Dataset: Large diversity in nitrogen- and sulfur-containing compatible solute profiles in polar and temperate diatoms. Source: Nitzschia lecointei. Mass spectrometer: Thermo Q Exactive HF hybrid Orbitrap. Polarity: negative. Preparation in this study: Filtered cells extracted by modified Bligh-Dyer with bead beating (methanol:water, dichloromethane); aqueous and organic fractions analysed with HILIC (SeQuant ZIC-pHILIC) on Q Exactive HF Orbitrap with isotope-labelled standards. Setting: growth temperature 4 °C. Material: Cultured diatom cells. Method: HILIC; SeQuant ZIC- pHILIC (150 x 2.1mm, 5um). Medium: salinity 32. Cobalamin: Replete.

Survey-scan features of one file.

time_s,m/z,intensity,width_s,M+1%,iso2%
904,60.974,1.8e5,16,-,-
906,115.075,1.3e5,25,-,-
906,85.028,9.8e4,12,-,-
907,66.009,3.2e5,16,-,-
907,114.935,1.6e5,20,-,-
908,61.017,5.8e5,12,-,-
908,171.011,1.5e5,71,-,-
908,117.928,1.3e5,6,-,-
908,172.957,1.2e5,8,-,-
909,91.021,1.2e5,39,-,-
909,339.905,8.6e4,7,-,-
910,61.998,2.1e5,23,-,-
911,137.940,1.6e5,42,-,-
912,61.027,2.5e5,7,-,-
912,80.011,1.3e5,9,-,-
912,87.019,1.2e5,11,-,-
912,588.312,1.1e5,9,-,-
913,131.035,7.0e5,16,-,-
913,130.040,5.7e5,16,-,-
913,173.046,2.4e5,7,-,-
913,90.009,2.3e5,6,-,-
913,172.062,2.2e5,19,-,-
913,144.056,2.1e5,4,-,-
913,61.011,1.8e5,10,-,-
914,157.051,4.1e5,16,-,-
914,202.073,2.0e5,19,-,-
914,96.056,1.0e5,5,-,-
914,123.019,1.0e5,15,-,-
915,75.993,1.4e5,31,-,-
915,143.107,9.0e4,15,-,-
916,60.869,5.9e5,8,-,-
916,135.944,2.9e5,43,-,-
916,292.650,2.6e5,21,-,-
917,61.036,2.6e5,42,-,-
917,146.035,1.9e5,18,-,-
917,110.043,1.6e5,7,-,-
917,113.035,1.2e5,14,-,-
917,100.039,1.1e5,13,-,-
918,458.249,4.0e5,17,-,-
919,301.163,9.1e4,6,-,-
920,608.290,1.8e5,9,-,-
920,164.046,9.0e4,9,-,-
920,165.078,8.5e4,5,-,-
920,283.637,8.8e4,16,-,-
921,61.006,2.5e5,15,-,-
921,119.024,1.8e5,16,-,-
922,111.019,1.3e5,20,-,-
923,198.078,2.3e5,14,-,-
923,61.028,2.3e5,6,-,-
923,116.024,1.9e5,6,-,-
923,183.067,1.4e5,13,-,-
923,133.040,1.3e5,16,-,-
923,143.107,1.1e5,6,-,-
924,64.000,1.5e5,7,-,-
925,249.970,1.4e5,52,-,-
926,164.082,1.3e5,12,-,-
926,133.059,1.1e5,11,-,-
927,60.979,2.5e5,39,-,-
927,148.961,1.3e5,6,-,-
927,152.917,1.0e5,6,-,-
928,60.957,2.6e5,9,-,-
928,96.969,1.4e5,36,-,-
929,61.027,3.6e5,27,-,-
929,121.028,2.9e5,15,-,-
929,134.071,1.4e5,21,-,-
930,84.008,1.4e5,10,-,-
931,152.046,1.3e5,12,-,-
931,96.056,1.2e5,11,-,-
931,259.023,1.9e5,9,-,-
932,61.004,2.7e5,26,-,-
932,227.451,1.7e5,16,-,-
933,180.958,1.9e5,76,-,-
934,114.935,1.4e5,12,-,-
934,115.075,9.1e4,16,-,-
935,100.039,1.2e5,10,-,-
936,184.062,8.6e4,7,-,-
938,148.051,7.1e5,7,-,-
938,65.013,6.7e5,12,-,-
938,92.024,6.6e5,6,-,-
938,131.035,5.6e5,8,-,-
938,186.078,3.9e5,11,-,-
938,60.947,3.6e5,13,-,-
938,66.009,3.3e5,8,-,-
938,108.019,2.8e5,7,-,-
938,198.078,2.3e5,9,-,-
938,202.073,2.1e5,11,-,-
938,173.046,2.0e5,14,-,-
938,116.024,1.9e5,7,-,-
938,161.046,1.8e5,35,-,-
938,216.089,1.7e5,13,-,-
938,228.089,1.5e5,11,-,-
938,127.050,1.2e5,7,-,-
938,108.056,1.0e5,11,-,-
939,87.019,1.6e5,133,-,-
939,84.008,1.4e5,7,-,-
939,143.107,1.0e5,7,-,-
940,148.961,1.4e5,11,-,-
940,237.124,1.3e5,48,-,-
941,72.992,8.6e4,8,-,-
941,375.345,7.6e4,7,-,-
942,138.066,3.3e5,11,-,-
942,88.003,9.3e4,8,-,-
943,172.976,1.0e5,9,-,-
944,140.965,2.1e5,28,-,-
945,60.869,6.0e5,27,-,-
945,114.055,9.7e4,8,-,-
945,61.027,3.0e5,16,-,-
946,157.051,5.0e5,6,-,-
946,156.056,1.4e5,7,-,-
947,118.040,5.5e5,6,-,-
947,186.078,3.5e5,7,-,-
947,173.083,1.6e5,6,-,-
947,120.019,1.1e5,12,-,-
947,283.637,1.0e5,6,-,-
948,133.040,2.3e5,14,-,-
948,227.455,2.1e5,38,-,-
948,225.089,1.1e5,11,-,-
948,89.023,1.1e5,7,-,-
949,91.021,1.3e5,11,-,-
952,213.074,2.1e5,13,-,-
952,72.008,1.6e5,13,-,-
952,64.000,1.5e5,10,-,-
954,157.123,1.7e5,22,-,-
956,131.035,7.0e5,7,-,-
956,121.051,6.1e5,16,-,-
956,130.040,5.1e5,10,-,-
956,159.067,4.5e5,7,-,-
956,133.051,3.9e5,15,-,-
956,90.009,3.4e5,6,-,-
956,177.078,3.1e5,7,-,-
956,210.078,1.3e5,8,-,-
956,161.082,1.2e5,5,-,-
956,89.013,1.1e5,6,-,-
957,82.040,7.3e5,6,-,-
957,81.045,7.1e5,13,-,-
957,150.066,6.5e5,6,-,-
957,95.024,6.4e5,4,-,-
957,110.035,6.3e5,5,-,-
957,107.024,6.3e5,5,-,-
957,105.045,6.3e5,17,-,-
957,123.055,5.9e5,8,-,-
957,65.997,5.9e5,4,-,-
957,108.019,4.6e5,6,-,-
957,86.024,4.5e5,16,-,-
957,162.067,4.3e5,7,-,-
957,93.008,4.3e5,6,-,-
957,124.051,4.2e5,5,-,-
957,125.035,3.9e5,7,-,-
957,111.055,3.9e5,9,-,-
957,149.046,3.9e5,5,-,-
957,99.019,3.7e5,5,-,-
957,121.040,3.5e5,20,-,-
957,147.067,3.5e5,6,-,-
957,97.040,3.2e5,5,-,-
957,172.062,3.1e5,9,-,-
957,187.062,3.0e5,5,-,-
957,161.046,2.9e5,6,-,-
957,111.019,2.9e5,5,-,-
957,160.051,2.5e5,13,-,-
957,202.073,2.5e5,15,-,-
957,69.008,2.4e5,9,-,-
957,146.035,2.2e5,5,-,-
957,198.078,2.1e5,6,-,-
957,216.089,2.1e5,7,-,-
957,137.035,2.1e5,20,-,-
957,139.050,2.0e5,4,-,-
957,113.035,2.0e5,5,-,-
957,135.055,1.7e5,27,-,-
957,96.056,1.7e5,7,-,-
957,123.019,1.7e5,6,-,-
957,98.035,1.3e5,7,-,-
957,112.998,1.2e5,7,-,-
957,165.078,1.1e5,9,-,-
957,162.078,1.1e5,7,-,-
960,60.978,2.3e5,39,-,-
960,214.081,3.2e5,17,-,-
960,141.001,1.5e5,16,-,-
961,60.957,2.8e5,13,-,-
961,143.107,1.3e5,25,-,-
962,61.115,6.1e5,39,-,-
962,95.979,1.2e5,41,-,-
963,131.035,5.8e5,4,-,-
963,171.067,5.8e5,4,-,-
963,123.901,1.7e5,21,-,-
964,101.060,1.3e5,7,-,-
964,209.030,9.2e4,13,-,-
965,148.952,8.1e4,14,-,-
967,190.073,1.8e5,21,-,-
968,118.040,5.4e5,7,-,-
968,171.067,5.3e5,9,-,-
968,111.055,3.6e5,7,-,-
968,166.061,2.2e5,35,-,-
968,96.056,2.0e5,7,-,-
968,173.046,2.0e5,11,-,-
968,134.071,1.8e5,9,-,-
969,61.006,1.4e5,5,-,-
971,72.008,1.6e5,20,-,-
971,88.003,1.1e5,12,-,-
972,61.005,3.0e5,9,-,-
972,67.029,1.9e5,9,-,-
